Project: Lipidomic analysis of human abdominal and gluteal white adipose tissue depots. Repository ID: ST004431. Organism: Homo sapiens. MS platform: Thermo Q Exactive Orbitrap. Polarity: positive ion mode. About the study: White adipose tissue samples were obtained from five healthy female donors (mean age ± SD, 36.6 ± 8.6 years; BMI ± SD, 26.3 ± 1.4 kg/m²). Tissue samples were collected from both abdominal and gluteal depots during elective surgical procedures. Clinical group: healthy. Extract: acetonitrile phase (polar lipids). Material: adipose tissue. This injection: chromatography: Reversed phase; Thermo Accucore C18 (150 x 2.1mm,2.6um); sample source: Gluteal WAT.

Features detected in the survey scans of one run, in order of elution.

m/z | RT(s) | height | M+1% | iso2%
453.167 | 1161 | 4.9e4 | - | -
780.709 | 1164 | 2.4e5 | 57 | -
785.664 | 1164 | 2.1e5 | 56 | -
255.196 | 1164 | 5.5e4 | - | -
504.321 | 1164 | 5.3e4 | - | -
806.725 | 1167 | 2.7e5 | 53 | -
432.333 | 1167 | 6.3e4 | - | -
532.883 | 1167 | 5.9e4 | - | -
264.929 | 1167 | 4.4e4 | - | -
811.681 | 1169 | 2.4e5 | 72 | -
927.743 | 1169 | 1.8e5 | 78 | -
950.804 | 1169 | 9.2e4 | - | -
955.760 | 1169 | 7.4e4 | 86 | -
298.246 | 1169 | 5.3e4 | - | -
415.106 | 1169 | 5.0e4 | - | -
922.788 | 1172 | 2.2e5 | 70 | -
291.195 | 1175 | 6.4e4 | - | -
426.219 | 1175 | 4.8e4 | - | -
893.701 | 1177 | 5.0e5 | 64 | 27
841.669 | 1177 | 3.7e5 | 61 | 23
929.745 | 1177 | 1.1e5 | - | -
370.296 | 1177 | 5.9e4 | - | -
295.212 | 1177 | 5.3e4 | - | -
251.164 | 1177 | 5.2e4 | - | -
470.334 | 1177 | 5.2e4 | - | -
925.791 | 1180 | 9.1e4 | - | -
877.802 | 1180 | 5.8e4 | - | -
582.864 | 1180 | 5.5e4 | - | -
837.739 | 1180 | 5.4e4 | - | -
407.284 | 1180 | 5.4e4 | - | -
670.564 | 1180 | 5.2e4 | - | -
635.881 | 1180 | 4.6e4 | - | -
683.602 | 1183 | 1.4e5 | 58 | -
721.555 | 1183 | 1.3e5 | - | -
728.660 | 1183 | 1.3e5 | - | -
476.331 | 1183 | 7.0e4 | - | -
282.280 | 1183 | 5.8e4 | - | -
478.179 | 1183 | 5.6e4 | - | -
919.717 | 1185 | 4.0e5 | 63 | 26
815.654 | 1185 | 2.1e5 | 50 | -
425.135 | 1185 | 1.6e5 | - | -
926.818 | 1185 | 1.4e5 | 69 | -
371.164 | 1188 | 2.5e5 | - | -
699.597 | 1188 | 5.2e4 | - | -
414.184 | 1191 | 6.3e4 | - | -
709.517 | 1191 | 5.8e4 | - | -
672.526 | 1191 | 5.6e4 | - | -
312.253 | 1191 | 5.3e4 | - | -
298.246 | 1191 | 5.1e4 | - | -
532.440 | 1191 | 4.8e4 | - | -
429.844 | 1191 | 4.7e4 | - | -
948.804 | 1193 | 1.1e5 | - | -
954.761 | 1193 | 8.6e4 | - | -
306.243 | 1193 | 6.4e4 | - | -
426.219 | 1193 | 5.3e4 | - | -
289.178 | 1193 | 5.1e4 | - | -
773.664 | 1196 | 5.1e5 | 50 | -
493.123 | 1196 | 1.1e5 | - | -
833.242 | 1196 | 4.8e4 | - | -
448.352 | 1199 | 4.5e4 | - | -
341.233 | 1201 | 5.4e4 | - | -
846.486 | 1201 | 4.8e4 | - | -
436.858 | 1201 | 4.5e4 | - | -
922.788 | 1204 | 3.4e5 | 70 | -
927.743 | 1204 | 2.8e5 | 74 | -
439.316 | 1204 | 6.2e4 | - | -
894.812 | 1204 | 5.8e4 | - | -
834.756 | 1209 | 5.5e5 | 47 | -
839.712 | 1209 | 4.1e5 | 61 | 20
787.679 | 1209 | 3.1e5 | - | -
886.789 | 1209 | 1.8e5 | 50 | -
343.132 | 1209 | 1.5e5 | - | -
891.744 | 1209 | 1.3e5 | - | -
855.686 | 1209 | 8.2e4 | - | -
615.457 | 1212 | 6.3e4 | - | -
561.111 | 1215 | 7.7e4 | - | -
251.164 | 1215 | 5.7e4 | - | -
270.316 | 1215 | 4.8e4 | - | -
737.556 | 1217 | 4.4e5 | 44 | -
860.772 | 1217 | 3.5e5 | 59 | -
357.148 | 1217 | 3.4e5 | - | -
865.727 | 1217 | 2.7e5 | 61 | -
732.601 | 1217 | 2.3e5 | 43 | -
950.817 | 1217 | 8.0e4 | - | -
470.334 | 1217 | 6.2e4 | - | -
283.227 | 1217 | 5.4e4 | - | -
814.699 | 1220 | 2.2e5 | - | -
553.461 | 1220 | 6.3e4 | - | -
955.772 | 1220 | 6.0e4 | - | -
945.733 | 1222 | 7.8e4 | - | -
571.429 | 1222 | 5.5e4 | - | -
924.803 | 1225 | 3.4e5 | 57 | -
929.758 | 1225 | 2.9e5 | 56 | -
782.724 | 1230 | 3.8e5 | 52 | -
813.696 | 1230 | 3.8e5 | - | -
898.788 | 1230 | 3.2e5 | 62 | -
903.743 | 1230 | 2.7e5 | - | -
788.683 | 1230 | 1.7e5 | - | -
829.670 | 1230 | 6.3e4 | - | -
699.798 | 1230 | 5.9e4 | - | -
